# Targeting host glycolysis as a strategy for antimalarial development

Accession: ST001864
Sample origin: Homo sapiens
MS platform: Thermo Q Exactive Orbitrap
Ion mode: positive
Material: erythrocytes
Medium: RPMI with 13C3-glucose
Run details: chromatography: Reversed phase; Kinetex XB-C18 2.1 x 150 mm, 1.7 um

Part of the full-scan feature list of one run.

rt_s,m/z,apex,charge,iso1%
96,163.940,1.6e5,-,-
96,197.945,1.6e5,-,-
96,172.953,6.2e4,-,-
97,156.966,1.4e5,-,-
98,163.112,7.7e4,-,-
99,176.972,2.6e5,-,-
99,176.928,1.4e5,-,-
100,191.049,2.8e5,-,-
100,135.945,2.4e5,-,-
100,85.065,2.0e5,-,-
100,354.097,1.9e5,-,-
100,342.073,1.5e5,-,-
100,76.023,1.0e5,-,-
100,664.117,7.2e4,-,-
100,229.155,1.6e5,-,-
101,162.022,1.9e5,-,-
101,74.062,1.0e5,-,-
101,332.069,7.5e4,-,-
101,362.010,6.4e4,-,-
101,229.143,5.3e4,-,-
101,439.017,2.3e5,-,-
101,125.060,6.8e4,-,-
101,177.128,5.2e4,-,-
102,76.023,1.6e5,-,-
102,103.000,1.2e5,-,-
102,145.050,1.2e5,-,-
102,168.917,6.9e4,-,-
103,203.931,2.2e5,-,-
103,170.097,1.4e5,-,-
103,797.736,8.3e4,-,-
103,178.090,5.3e4,-,-
104,291.065,1.2e5,-,-
104,424.052,1.2e5,-,-
104,290.080,1.1e5,-,-
104,135.927,6.6e4,-,-
104,183.138,6.5e4,-,-
105,211.962,2.0e5,-,-
105,219.973,1.7e5,-,-
105,76.023,1.5e5,-,-
105,257.941,1.5e5,-,-
105,616.178,1.4e5,-,-
105,270.980,1.3e5,-,-
105,335.955,7.4e4,-,-
105,225.010,6.4e4,-,-
105,275.009,2.6e5,-,-
105,122.060,2.1e5,-,-
105,757.352,1.7e5,-,-
105,234.986,1.5e5,-,-
105,193.002,6.7e4,-,-
105,187.108,6.1e4,-,-
105,124.087,6.1e4,-,-
106,205.987,1.7e5,-,-
106,151.977,1.4e5,-,-
106,205.970,1.1e5,-,-
106,185.920,1.0e5,-,-
106,349.054,9.6e4,-,-
106,174.992,2.8e5,-,-
106,315.006,1.4e5,-,-
106,133.966,1.3e5,-,-
106,112.076,1.2e5,-,-
106,141.127,1.2e5,-,-
107,141.055,2.8e5,-,-
107,432.956,1.5e5,-,-
107,239.237,1.1e5,-,-
107,221.154,5.9e4,-,-
108,165.938,2.5e5,-,-
108,204.000,1.8e5,-,-
108,331.077,1.8e5,-,-
108,78.014,1.6e5,-,-
108,364.011,1.1e5,-,-
108,434.953,1.1e5,-,-
108,245.059,6.2e4,-,-
108,150.063,5.6e4,-,-
108,179.972,5.4e4,-,-
108,149.020,5.3e4,-,-
108,208.981,1.4e5,-,-
108,134.956,1.3e5,-,-
108,399.987,1.2e5,-,-
108,324.403,1.1e5,-,-
108,398.976,1.0e5,-,-
108,219.018,1.0e5,-,-
108,170.918,6.3e4,-,-
108,186.131,5.6e4,-,-
109,213.185,5.8e4,-,-
110,229.012,1.2e5,-,-
110,196.178,1.0e5,-,-
110,171.102,5.8e4,-,-
110,89.508,2.0e5,-,-
110,207.967,1.8e5,-,-
110,187.985,1.1e5,-,-
110,419.315,1.0e5,-,-
111,230.983,3.1e5,-,-
111,98.513,2.0e5,-,-
111,217.107,1.9e5,-,-
111,192.959,1.8e5,-,-
111,297.083,1.4e5,-,-
111,108.081,1.2e5,-,-
111,247.206,1.0e5,-,-
111,248.148,1.0e5,-,-
111,226.947,9.7e4,-,-
111,205.159,5.0e4,-,-
112,220.954,2.0e5,-,-
112,79.046,1.7e5,-,-
112,109.077,1.0e5,-,-
112,119.090,9.5e4,-,-
112,352.055,8.3e4,-,-
112,112.040,6.8e4,-,-
112,79.043,2.1e5,-,-
112,165.091,6.0e4,-,-
113,158.081,9.9e4,-,-
113,146.007,9.5e4,-,-
113,103.000,1.5e5,-,-
113,221.973,1.4e5,-,-
113,97.995,1.1e5,-,-
113,186.131,1.1e5,-,-
113,221.154,1.1e5,-,-
114,90.508,2.0e5,-,-
114,122.060,1.8e5,-,-
114,251.070,1.8e5,-,-
114,79.502,1.6e5,-,-
115,79.002,2.1e5,-,-
115,350.102,1.2e5,-,-
115,151.941,2.3e5,-,-
115,197.945,9.8e4,-,-
116,148.933,2.0e5,-,-
116,144.081,7.9e4,-,-
116,169.097,7.4e4,-,-
117,193.954,1.5e5,-,-
117,196.957,1.0e5,-,-
117,757.154,9.6e4,-,-
117,180.947,1.3e5,-,-
117,192.160,1.2e5,-,-
117,78.939,1.1e5,-,-
118,133.930,2.7e5,-,-
118,176.953,1.4e5,-,-
118,133.927,1.2e5,-,-
118,168.940,1.2e5,-,-
118,119.082,1.1e5,-,-
118,126.103,9.7e4,-,-
118,239.237,8.9e4,-,-
118,129.070,8.5e4,-,-
119,176.928,1.5e5,-,-
119,213.146,9.5e4,-,-
119,124.087,9.4e4,-,-
119,164.079,8.8e4,-,-
119,154.942,8.6e4,-,-
119,239.975,7.9e4,-,-
119,314.085,7.3e4,-,-
119,150.930,7.2e4,-,-
119,77.071,1.1e5,-,-
119,213.915,9.6e4,-,-
119,236.209,9.1e4,-,-
119,237.960,9.0e4,-,-
120,213.959,1.2e5,-,-
120,332.562,1.8e5,-,-
120,135.927,9.5e4,-,-
120,99.532,9.3e4,-,-
120,101.108,7.7e4,-,-
120,100.113,7.6e4,-,-
121,151.938,1.5e5,-,-
121,125.917,1.1e5,-,-
122,144.081,7.2e4,-,-
122,101.051,9.0e4,-,-
123,118.006,1.2e5,-,-
123,127.514,1.2e5,-,-
123,146.118,9.5e4,-,-
123,160.097,7.0e4,-,-
124,236.975,1.5e5,-,-
124,98.014,8.8e4,-,-
124,174.954,8.4e4,-,-
124,74.063,6.1e4,-,-
124,189.959,1.7e5,-,-
124,91.505,9.5e4,-,-
124,208.981,9.2e4,-,-
124,124.076,7.0e4,-,-
124,100.012,6.7e4,-,-
124,108.081,6.7e4,-,-
125,98.513,3.1e5,-,-
125,120.528,1.0e5,-,-
125,419.315,9.1e4,-,-
126,118.050,7.1e4,-,-
126,227.201,6.8e4,-,-
126,127.123,7.5e4,-,-
126,163.148,6.1e4,-,-
127,232.980,9.3e4,-,-
127,100.113,8.7e4,-,-
127,168.077,8.0e4,-,-
127,67.055,6.9e4,-,-
127,193.144,6.9e4,-,-
127,187.148,6.7e4,-,-
127,143.927,6.4e4,-,-
127,129.055,7.4e4,-,-
127,129.952,7.2e4,-,-
127,120.024,6.7e4,-,-
128,126.972,7.5e4,-,-
129,128.115,6.5e4,-,-
129,163.060,1.0e5,-,-
129,171.101,8.8e4,-,-
129,142.967,6.8e4,-,-
130,103.000,6.7e4,-,-
131,193.930,7.8e4,-,-
131,98.014,9.3e4,-,-
131,664.116,7.4e4,-,-
132,171.101,9.8e4,-,-
132,126.103,7.8e4,-,-
132,234.019,6.4e4,-,-
132,120.056,6.0e4,-,-
133,120.528,9.2e4,-,-
133,99.092,8.0e4,-,-
133,146.044,7.2e4,-,-
133,157.170,7.1e4,-,-
133,196.957,9.1e4,-,-
133,197.945,7.3e4,-,-
133,131.113,6.8e4,-,-
133,108.045,6.1e4,-,-
134,138.066,7.4e4,-,-
134,111.092,6.5e4,-,-
135,145.069,7.8e4,-,-
135,293.855,8.3e4,-,-
135,84.065,6.9e4,-,-
135,241.216,6.7e4,-,-
136,126.956,1.9e5,-,-
136,155.975,1.1e5,-,-
136,79.042,9.8e4,-,-
136,129.952,8.0e4,-,-
136,287.162,7.3e4,-,-
136,144.982,7.1e4,-,-
136,158.972,6.8e4,-,-
136,137.071,6.8e4,-,-
136,144.081,6.7e4,-,-
136,111.969,1.8e5,-,-
136,119.090,9.7e4,-,-
136,129.053,9.0e4,-,-
136,112.956,8.1e4,-,-
136,185.984,6.2e4,-,-
137,118.943,1.8e5,-,-
137,217.003,1.1e5,-,-
137,126.972,1.0e5,-,-
137,72.938,1.0e5,-,-
137,108.959,9.9e4,-,-
137,112.121,8.5e4,-,-
137,163.060,8.1e4,-,-
137,171.101,7.7e4,-,-
137,146.118,7.0e4,-,-
137,187.133,5.6e4,-,-
138,102.971,3.1e5,-,-
138,90.948,2.3e5,-,-
138,301.141,2.1e5,-,-
138,159.965,1.7e5,-,-
138,89.941,1.7e5,-,-
138,116.967,1.7e5,-,-
138,196.178,1.3e5,-,-
138,179.972,1.2e5,-,-
138,161.012,1.1e5,-,-
138,231.211,1.1e5,-,-
138,324.217,1.0e5,-,-
138,462.146,9.3e4,-,-
138,114.957,9.0e4,-,-
138,129.055,8.8e4,-,-
138,167.056,8.8e4,-,-
138,205.159,8.2e4,-,-
138,191.180,7.8e4,-,-
138,142.991,7.3e4,-,-
138,217.195,6.9e4,-,-
138,169.159,6.8e4,-,-
138,187.148,8.4e4,-,-
138,193.144,7.5e4,-,-
139,168.077,7.2e4,-,-
139,124.076,6.9e4,-,-
140,273.963,7.3e4,-,-
140,183.175,5.7e4,-,-
140,419.315,7.0e4,-,-
140,185.092,6.9e4,-,-
142,98.962,1.7e5,-,-
142,236.975,7.8e4,-,-
142,131.113,7.3e4,-,-
142,108.045,6.7e4,-,-
142,519.139,6.3e4,-,-
142,129.954,6.2e4,-,-
143,613.160,1.5e5,-,-
143,246.977,9.2e4,-,-
143,116.090,7.2e4,-,-
143,156.102,6.5e4,-,-
143,193.987,5.9e4,-,-
144,308.081,1.5e5,-,-
144,79.055,7.5e4,-,-
144,152.115,7.3e4,-,-
144,219.973,6.3e4,-,-
144,116.002,5.7e4,-,-
145,173.081,7.2e4,-,-
145,128.082,7.1e4,-,-
146,115.039,7.2e4,-,-
146,140.996,1.8e5,-,-
146,181.951,1.6e5,-,-
146,236.939,1.1e5,-,-
146,159.065,6.9e4,-,-
147,136.953,1.0e5,-,-
147,231.211,8.9e4,-,-
147,241.216,7.7e4,-,-
147,100.113,7.1e4,-,-
147,122.020,6.2e4,-,-
147,127.123,6.0e4,-,-
147,223.989,5.7e4,-,-
147,131.123,5.3e4,-,-
148,105.070,7.4e4,-,-
148,142.967,8.4e4,-,-
148,101.097,7.0e4,-,-
149,112.018,2.1e5,-,-
149,156.991,1.7e5,-,-
149,146.982,1.1e5,-,-
149,158.986,7.6e4,-,-
149,185.901,7.5e4,-,-
149,101.509,7.4e4,-,-
150,118.968,1.7e5,-,-
150,79.013,8.2e4,-,-
150,87.081,7.9e4,-,-
151,133.975,1.7e5,-,-
151,125.964,7.8e4,-,-
151,201.008,1.8e5,-,-
153,227.983,9.4e4,-,-
153,97.992,3.0e5,-,-
153,215.912,2.9e5,-,-
153,193.930,2.7e5,-,-
153,128.971,1.6e5,-,-
153,112.967,1.1e5,-,-
153,234.019,7.7e4,-,-
153,158.972,7.5e4,-,-
153,139.963,7.3e4,-,-
153,165.128,7.1e4,-,-
153,103.055,7.0e4,-,-
153,79.520,6.8e4,-,-
153,217.195,6.8e4,-,-
153,191.180,6.5e4,-,-
154,117.960,2.0e5,-,-
154,117.935,1.4e5,-,-
154,211.941,1.2e5,-,-
154,303.884,1.0e5,-,-
154,111.985,1.0e5,-,-
154,91.028,9.6e4,-,-
154,98.014,9.2e4,-,-
154,234.957,9.1e4,-,-
154,217.957,8.5e4,-,-
154,238.952,7.0e4,-,-
154,144.982,7.0e4,-,-
154,129.954,6.8e4,-,-
154,462.146,6.6e4,-,-
154,185.984,6.5e4,-,-
154,252.944,5.6e4,-,-
155,141.984,2.4e5,-,-
155,145.955,1.7e5,-,-
155,202.988,1.6e5,-,-
155,140.962,1.5e5,-,-
155,204.967,1.3e5,-,-
155,195.931,1.1e5,-,-
155,114.957,8.2e4,-,-
155,193.144,7.7e4,-,-
155,131.107,7.3e4,-,-
155,211.206,7.1e4,-,-
155,476.199,7.1e4,-,-
155,205.928,6.2e4,-,-
155,223.133,6.0e4,-,-
155,122.020,5.8e4,-,-
155,172.952,2.5e5,-,-
155,163.965,2.0e5,-,-
155,258.887,1.5e5,-,-
155,120.981,9.9e4,-,-
155,157.170,8.7e4,-,-
155,205.097,6.3e4,-,-
156,187.917,1.4e5,-,-
156,266.233,1.3e5,-,-
156,149.117,1.2e5,-,-
156,136.931,8.1e4,-,-
156,105.037,7.8e4,-,-
156,120.024,7.7e4,-,-
156,233.922,7.0e4,-,-
156,187.960,6.8e4,-,-
156,114.966,6.7e4,-,-
156,112.956,6.2e4,-,-
157,79.032,8.7e4,-,-
157,131.049,7.9e4,-,-
157,116.090,6.8e4,-,-
157,171.102,1.0e5,-,-
158,293.855,6.2e4,-,-
159,137.071,6.3e4,-,-
159,186.076,6.3e4,-,-
159,111.092,6.1e4,-,-
160,171.102,8.6e4,-,-
160,215.937,7.4e4,-,-
161,127.123,7.0e4,-,-
161,99.092,6.4e4,-,-
161,223.989,6.2e4,-,-
162,168.066,7.2e4,-,-
163,100.113,5.7e4,-,-
163,191.180,6.5e4,-,-
163,111.092,6.4e4,-,-
163,136.105,6.1e4,-,-
163,187.133,5.3e4,-,-
165,104.043,7.1e4,-,-
165,248.148,6.0e4,-,-
165,131.071,5.6e4,-,-
